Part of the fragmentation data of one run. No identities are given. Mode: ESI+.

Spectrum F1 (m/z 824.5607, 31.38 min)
**>70%** 824.5521
**10-30%** 315.2900	328.7268	335.3362	353.8051	372.7669	423.2935	487.2921	517.3570	605.3870

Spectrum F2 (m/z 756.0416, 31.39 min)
**>70%** 753.5260
**30-70%** 117.0890	283.2591	643.4324	754.5348
**10-30%** 133.0863	407.3205	447.3334	644.4437	737.5276

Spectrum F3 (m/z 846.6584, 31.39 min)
**>70%** 525.3931	583.4150	833.5918
**30-70%** 315.6811	373.1938	399.2264	441.3352	584.4286	631.5684	846.6617

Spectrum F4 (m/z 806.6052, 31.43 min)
**>70%** 806.5966
**10-30%** 117.0876	291.2267	481.3536	482.3552	539.3901	790.5767
**<10%** 335.2663	355.2133	789.5698

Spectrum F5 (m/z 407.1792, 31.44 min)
**>70%** 351.1170
**30-70%** 303.1496
**10-30%** 288.1265	352.1196
**<10%** 260.1309	273.1049	287.1191	301.1328	304.1515	353.1174

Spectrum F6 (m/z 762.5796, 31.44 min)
**>70%** 762.5716
**10-30%** 495.3690	745.5461
**<10%** 291.2276	311.1892	355.2086	369.3707	437.3283	746.5589	760.8548

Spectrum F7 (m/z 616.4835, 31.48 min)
**>70%** 291.2298	616.4755
**30-70%** 281.1751	349.2743	599.4509
**10-30%** 292.2374	305.2524	325.2036	465.3564	600.4547

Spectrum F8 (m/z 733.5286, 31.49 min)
**>70%** 733.5298
**30-70%** 341.3336	369.3691	730.5569	731.5574
**10-30%** 319.7599	349.2569	370.3795	714.5182	715.5378

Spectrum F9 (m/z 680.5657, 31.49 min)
**>70%** 680.5660
**<10%** 101.0667	133.0947	291.7256	305.1703	335.1611	495.3853	539.4106	663.4787	678.4793

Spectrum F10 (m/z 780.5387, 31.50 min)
**>70%** 93.0673	115.0602	309.2737	341.3423	569.4009
**30-70%** 117.0921	301.2739	306.2108	336.1990	355.1454

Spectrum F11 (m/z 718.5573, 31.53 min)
**>70%** 311.1865	451.3388	701.5154
**30-70%** 305.2472	452.3344	509.3800	716.5354
**10-30%** 293.1896	345.2762	702.5270

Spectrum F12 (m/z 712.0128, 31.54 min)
**>70%** 709.4867
**30-70%** 341.7797	712.0089
**10-30%** 95.0787	109.1065	117.0955	283.2618	367.3672	439.2516	523.4368

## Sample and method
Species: Streptomyces
Mass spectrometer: micrOTOF-Q II
Study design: Marine bacteria isolated from Brazilian waters were grown in A1 liquid medium and extracted with ethyl acetate. The design compares different isolates against a medium-only control.
Preparation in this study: Cultivation in A1 liquid medium, ethyl acetate extraction, LC-MS on micrOTOF-Q II.
Strain: BRB-033
Material: bacterial culture extract
Extract: ethyl acetate
Method: micrOTOF-Q II
Medium: A1 liquid medium
Title: Marine Bacteria from Sao / Brazil
Tags: Marine, Bacteria
